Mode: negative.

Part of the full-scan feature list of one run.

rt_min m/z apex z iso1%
6.54 129.025 7.4e4 - -
6.54 145.051 5.5e4 - -
6.54 112.999 4.8e4 - -
6.54 143.035 4.0e4 - -
6.57 362.055 4.4e5 - -
6.57 361.058 1.2e5 - -
6.57 333.063 7.0e4 - -
6.57 316.037 5.2e4 - -
6.59 163.032 8.2e4 - -
6.59 310.050 7.2e4 - -
6.59 381.069 5.2e4 - -
6.59 130.993 4.9e4 - -
6.59 156.031 4.2e4 - -
6.59 171.067 4.0e4 - -
6.59 403.070 3.8e4 - -
6.62 250.057 4.3e4 - -
6.64 407.046 8.5e4 - -
6.64 453.051 6.3e4 - -
6.64 191.029 6.2e4 - -
6.64 159.015 4.7e4 - -
6.67 189.041 3.8e4 - -
6.69 653.102 4.2e4 1 29
6.69 393.049 4.9e5 1 15
6.69 380.065 3.8e5 - -
6.69 351.039 2.3e5 - -
6.69 291.054 1.8e5 1 10
6.69 317.033 1.8e5 - -
6.69 443.069 1.2e5 1 23
6.69 379.069 1.1e5 - -
6.69 369.015 9.9e4 1 21
6.69 179.057 9.1e4 - -
6.69 353.054 8.4e4 - -
6.69 333.028 7.5e4 - -
6.69 350.043 7.2e4 - -
6.69 150.049 5.8e4 - -
6.69 368.057 5.5e4 - -
6.69 122.025 5.0e4 - -
6.69 305.033 4.8e4 - -
6.69 290.057 4.7e4 - -
6.69 396.050 4.4e4 - -
6.69 191.090 4.2e4 - -
6.72 163.018 8.3e4 - -
6.72 303.034 7.9e4 - -
6.72 479.069 7.8e4 - -
6.72 379.059 7.0e4 - -
6.72 451.055 5.9e4 - -
6.72 509.079 5.8e4 - -
6.72 243.013 5.6e4 - -
6.72 433.025 3.9e4 - -
6.72 377.035 3.8e4 - -
6.74 432.119 4.6e4 - -
6.74 88.012 4.4e4 - -
6.74 390.983 4.4e4 - -
6.77 334.059 2.4e5 - -
6.77 163.019 9.3e4 - -
6.77 199.023 6.5e4 - -
6.79 465.051 1.7e5 1 18
6.79 306.052 1.6e5 - -
6.79 809.129 9.8e4 - -
6.79 777.102 4.1e4 - -
6.81 621.077 6.1e4 - -
6.82 163.080 6.1e4 - -
6.84 306.064 3.6e5 - -
6.84 134.046 1.9e5 - -
6.84 352.070 6.4e4 - -
6.84 129.015 5.4e4 - -
6.84 841.156 5.1e4 - -
6.84 591.064 4.5e4 - -
6.84 808.131 4.4e4 - -
6.87 162.970 7.0e4 - -
6.92 191.013 4.7e4 - -
6.92 377.035 4.7e4 - -
6.94 274.057 9.1e4 - -
6.94 208.986 5.0e4 - -
6.97 623.093 7.1e4 - -
6.99 390.074 1.8e5 - -
6.99 325.042 7.6e4 - -
6.99 163.080 6.4e4 - -
7.02 141.017 1.7e5 - -
7.02 163.018 1.0e5 - -
7.02 292.032 5.2e4 - -
7.04 163.033 8.8e4 - -
7.04 202.026 5.9e4 - -
7.04 162.970 5.8e4 - -
7.04 121.082 5.3e4 - -
7.04 163.016 4.5e4 - -
7.07 259.058 1.8e5 - -
7.07 203.024 5.3e4 - -
7.07 211.023 4.1e4 - -
7.09 354.069 1.0e5 - -
7.09 343.053 3.0e5 1 14
7.09 307.068 1.9e5 1 10
7.09 142.051 6.5e4 - -
7.09 147.947 5.5e4 - -
7.09 132.982 5.0e4 - -
7.09 112.986 4.7e4 - -
7.09 191.013 3.9e4 - -
7.12 201.026 4.4e5 - -
7.12 669.097 7.9e4 1 22
7.12 459.057 5.8e4 - -
7.12 887.161 4.7e4 - -
7.12 641.102 4.0e4 - -
7.14 302.052 9.7e4 - -
7.14 551.106 7.6e4 1 21
7.14 499.095 4.8e4 - -
7.14 519.080 1.2e5 - -
7.14 174.993 6.2e4 - -
7.14 217.004 5.4e4 - -
7.14 137.025 4.9e4 - -
7.14 194.989 4.1e4 - -
7.16 320.063 2.0e5 - -
7.16 338.074 1.8e5 - -
7.16 438.080 1.5e5 - -
7.17 231.052 2.0e5 - -
7.17 855.136 1.5e5 1 28
7.17 933.166 1.1e5 - -
7.17 854.141 6.3e4 - -
7.17 932.171 5.2e4 - -
7.17 83.025 4.2e4 - -
7.19 435.095 6.8e4 - -
7.19 436.079 2.5e5 - -
7.19 436.092 2.5e5 - -
7.19 457.091 2.0e5 - -
7.19 348.075 2.0e5 1 19
7.19 113.036 1.9e5 - -
7.19 72.993 1.4e5 - -
7.19 335.080 8.6e4 - -
7.19 261.043 7.2e4 - -
7.19 251.078 6.8e4 - -
7.19 915.154 5.9e4 - -
7.19 369.014 5.7e4 - -
7.19 162.970 4.6e4 - -
7.19 456.106 4.2e4 - -
7.19 289.057 4.1e4 - -
7.19 777.102 4.1e4 - -
7.19 109.041 4.0e4 - -
7.21 323.027 6.1e4 - -
7.22 339.058 1.9e5 1 16
7.22 247.027 1.8e5 - -
7.22 186.017 1.4e5 - -
7.22 305.070 1.3e5 - -
7.22 481.101 1.0e5 1 34
7.22 132.030 8.1e4 - -
7.22 234.976 6.3e4 - -
7.22 182.994 5.4e4 - -
7.22 154.058 5.2e4 - -
7.22 351.057 4.9e4 - -
7.22 246.031 4.5e4 - -
7.22 123.057 4.1e4 - -
7.22 290.089 4.0e4 - -
7.24 453.105 3.2e5 - -
7.24 346.060 1.4e5 - -
7.24 493.101 1.4e5 1 27
7.24 260.041 1.0e5 - -
7.24 415.074 9.0e4 - -
7.24 291.054 8.7e4 - -
7.24 406.068 7.2e4 - -
7.24 363.075 4.1e4 - -
7.24 323.063 4.6e5 1 13
7.24 189.041 3.2e5 - -
7.24 221.067 2.6e5 - -
7.24 293.052 2.5e5 1 14
7.24 207.052 2.3e5 - -
7.24 269.078 2.1e5 - -
7.24 277.057 1.8e5 - -
7.24 394.069 1.8e5 - -
7.24 319.032 1.7e5 - -
7.24 367.070 1.5e5 1 9
7.24 159.030 1.2e5 - -
7.24 491.085 1.1e5 - -
7.24 249.062 7.7e4 - -
7.24 345.064 5.9e4 - -
7.24 509.079 5.3e4 - -
7.24 425.076 5.3e4 - -
7.24 263.041 5.1e4 - -
7.24 283.058 4.5e4 - -
7.24 453.119 4.5e4 - -
7.24 350.079 4.5e4 - -
7.24 237.062 4.3e4 - -
7.24 259.130 3.9e4 - -
7.24 435.059 3.9e4 - -
7.26 351.075 1.4e5 - -
7.26 381.086 9.0e4 - -
7.26 403.071 7.7e4 - -
7.27 119.035 5.3e5 - -
7.27 142.015 4.6e5 - -
7.27 158.023 3.1e5 - -
7.27 127.004 3.1e5 - -
7.27 88.004 3.0e5 - -
7.27 247.046 2.7e5 1 11
7.27 407.065 2.7e5 - -
7.27 118.015 2.2e5 - -
7.27 157.026 2.0e5 - -
7.27 116.035 1.9e5 - -
7.27 143.035 1.7e5 - -
7.27 176.029 1.7e5 - -
7.27 114.033 1.3e5 - -
7.27 396.069 1.2e5 1 14
7.27 171.067 1.1e5 - -
7.27 124.004 9.6e4 - -
7.27 395.048 8.7e4 - -
7.27 157.015 8.7e4 - -
7.27 161.046 8.6e4 - -
7.27 201.005 7.9e4 - -
7.27 368.048 7.8e4 - -
7.27 347.079 6.8e4 - -
7.27 335.063 6.7e4 - -
7.27 128.982 6.5e4 - -
7.27 273.026 6.4e4 - -
7.27 901.139 6.3e4 - -
7.27 330.065 6.3e4 1 36
7.27 250.057 5.0e4 - -
7.27 275.022 4.9e4 - -
7.27 536.107 4.9e4 - -
7.27 377.035 4.6e4 - -
7.27 439.078 4.1e4 - -
7.27 426.105 3.9e4 - -
7.27 465.106 3.8e4 - -
7.29 393.085 3.3e5 - -
7.29 321.064 1.9e5 1 18
7.29 245.031 1.7e5 - -
7.29 288.976 1.5e5 - -
7.29 367.053 1.4e5 - -
7.29 365.054 1.2e5 1 8
7.29 319.049 1.2e5 - -
7.29 341.037 9.2e4 - -
7.29 245.078 7.6e4 - -
7.29 333.047 6.9e4 - -
7.29 348.039 5.9e4 - -
7.29 349.042 5.3e4 - -
7.29 223.046 4.0e5 - -
7.29 176.020 2.5e5 - -
7.29 537.073 2.0e5 1 29
7.29 275.041 1.8e5 - -
7.29 236.005 1.8e5 - -
7.29 345.047 1.6e5 1 14
7.29 151.061 1.2e5 - -
7.29 393.049 9.4e4 - -
7.29 156.031 6.8e4 - -
7.29 232.047 6.6e4 - -
7.29 188.021 6.2e4 - -
7.29 555.086 6.1e4 - -
7.29 504.081 4.7e4 - -
7.29 452.086 4.2e4 - -
7.29 235.083 3.8e4 - -
7.31 273.073 1.5e5 - -
7.32 114.020 3.8e5 - -
7.32 304.068 3.4e5 - -
7.32 130.999 2.9e5 - -
7.32 441.070 1.1e5 1 23
7.32 389.054 9.4e4 - -
7.32 376.034 9.2e4 - -
7.32 157.087 8.0e4 - -
7.32 130.051 7.9e4 - -
7.32 449.106 7.6e4 1 30
7.32 208.010 5.2e4 - -
7.32 209.067 4.3e4 - -
7.32 823.106 4.3e4 - -
7.32 189.052 4.2e4 - -
7.32 421.044 4.0e4 - -
7.32 229.036 3.8e4 - -
7.34 408.060 2.7e5 - -
7.34 396.085 4.6e4 - -
7.34 152.996 5.0e5 - -
7.34 384.051 2.2e5 1 32
7.34 270.102 1.6e5 - -
7.34 361.023 1.1e5 - -
7.34 104.036 1.1e5 - -
7.34 307.032 1.0e5 - -
7.34 375.039 9.1e4 - -
7.34 392.064 9.0e4 - -
7.34 141.020 8.6e4 - -
7.34 191.028 8.0e4 - -
7.34 129.024 6.4e4 - -
7.34 112.041 4.8e4 - -
7.37 379.034 2.4e5 - -
7.37 374.055 1.7e5 - -
7.37 191.029 9.3e4 - -
7.37 129.025 7.5e4 - -
7.37 869.115 6.7e4 - -
7.37 349.023 6.5e4 - -
7.37 190.950 6.0e4 - -
7.37 393.038 5.9e4 - -
7.37 378.037 5.7e4 - -
7.37 109.041 5.2e4 - -
7.37 102.028 3.9e4 - -
7.37 191.032 3.8e4 - -
7.39 424.064 5.5e5 - -
7.39 390.037 4.3e5 - -
7.39 390.050 2.3e5 - -
7.39 408.048 2.0e5 - -
7.39 289.021 1.8e5 - -
7.39 155.002 1.8e5 - -
7.39 154.015 1.2e5 - -
7.39 186.087 8.2e4 - -
7.39 637.072 8.1e4 - -
7.39 434.085 7.5e4 - -
7.39 113.996 5.9e4 - -
7.39 145.008 5.8e4 - -
7.39 145.021 5.4e4 - -
7.39 239.141 4.2e4 - -
7.39 244.047 3.7e4 - -
7.39 159.015 3.7e4 - -
7.41 345.028 3.9e5 1 12
7.41 392.037 2.4e5 - -
7.41 228.999 1.2e5 - -
7.41 373.023 9.7e4 - -
7.41 344.032 9.2e4 - -
7.41 372.972 7.8e4 - -
7.41 407.029 5.5e4 - -
7.42 94.981 4.6e5 - -
7.42 460.079 3.0e5 - -
7.42 189.091 1.5e5 - -
7.42 404.053 1.2e5 - -
7.42 129.014 8.4e4 - -
7.42 279.073 8.0e4 - -
7.42 345.084 5.0e4 - -
7.42 86.033 4.8e4 - -
7.42 431.065 4.5e4 - -
7.42 418.069 3.9e4 - -
7.44 228.052 9.8e4 - -
7.44 126.905 8.0e4 - -
7.44 478.103 6.9e4 - -
7.44 272.042 6.8e4 - -
7.44 193.036 4.7e4 - -
7.44 146.025 4.5e4 - -
7.44 194.989 4.2e4 - -
7.44 187.073 3.9e4 - -
7.46 433.080 3.9e5 - -
7.47 405.085 2.3e5 - -
7.47 432.084 1.1e5 - -
7.47 532.120 7.8e4 1 18
7.47 128.983 7.0e4 - -
7.47 392.049 5.1e4 - -
7.47 343.066 3.8e4 - -
7.49 205.036 2.1e5 - -
7.49 449.075 8.8e4 - -
7.49 477.070 8.7e4 - -
7.49 129.015 7.6e4 - -
7.49 129.058 4.8e4 - -
7.49 460.092 4.0e4 - -
7.51 305.052 1.2e5 - -
7.51 469.084 1.2e5 - -
7.52 479.086 4.9e5 1 19
7.52 453.089 3.4e5 - -
7.52 277.038 3.3e5 1 11
7.52 265.057 3.0e5 - -
7.52 487.095 2.1e5 1 17
7.52 226.997 1.5e5 - -
7.52 478.088 1.4e5 - -
7.52 303.037 1.1e5 - -
7.52 134.046 1.1e5 - -
7.52 351.022 9.1e4 - -
7.52 191.029 9.0e4 - -
7.52 215.068 8.9e4 - -
7.52 260.055 8.7e4 - -
7.52 157.051 6.4e4 - -
7.52 406.089 5.7e4 - -
7.52 463.080 5.2e4 - -
7.52 191.009 5.0e4 - -
7.52 185.112 4.4e4 - -
7.52 417.049 4.0e4 - -
7.52 123.057 4.0e4 - -
7.52 158.010 3.8e4 - -
7.54 263.066 1.3e5 - -
7.54 471.100 1.2e5 1 12
7.54 287.059 9.7e4 - -
7.54 505.105 6.8e4 - -
7.54 531.117 3.1e5 - -
7.54 215.020 2.1e5 - -
7.54 259.046 1.7e5 - -
7.54 113.024 1.6e5 - -
7.54 243.051 1.6e5 - -
7.54 784.156 1.1e5 - -
7.54 153.020 9.2e4 - -
7.54 530.120 8.6e4 - -
7.54 276.041 8.4e4 - -
7.54 475.072 6.1e4 - -
7.54 128.983 6.0e4 - -
7.54 425.095 5.2e4 - -
7.54 187.098 5.2e4 - -
7.54 112.999 4.1e4 - -
7.54 443.014 4.0e4 - -
7.54 446.076 3.9e4 - -
7.54 391.572 3.8e4 - -
7.57 201.041 2.0e5 - -
7.57 404.089 7.5e4 - -
7.57 208.047 5.0e4 - -
7.57 502.105 4.4e4 - -
7.57 261.074 4.3e4 - -
7.57 290.033 3.8e4 - -
7.59 475.090 3.0e5 - -
7.59 304.037 1.8e5 - -
7.59 374.079 1.7e5 - -
7.59 71.014 3.7e5 - -
7.59 72.993 1.9e5 - -
7.59 376.079 8.4e4 - -
7.59 233.047 5.6e4 - -
7.59 103.999 5.4e4 - -
7.59 253.003 5.0e4 - -
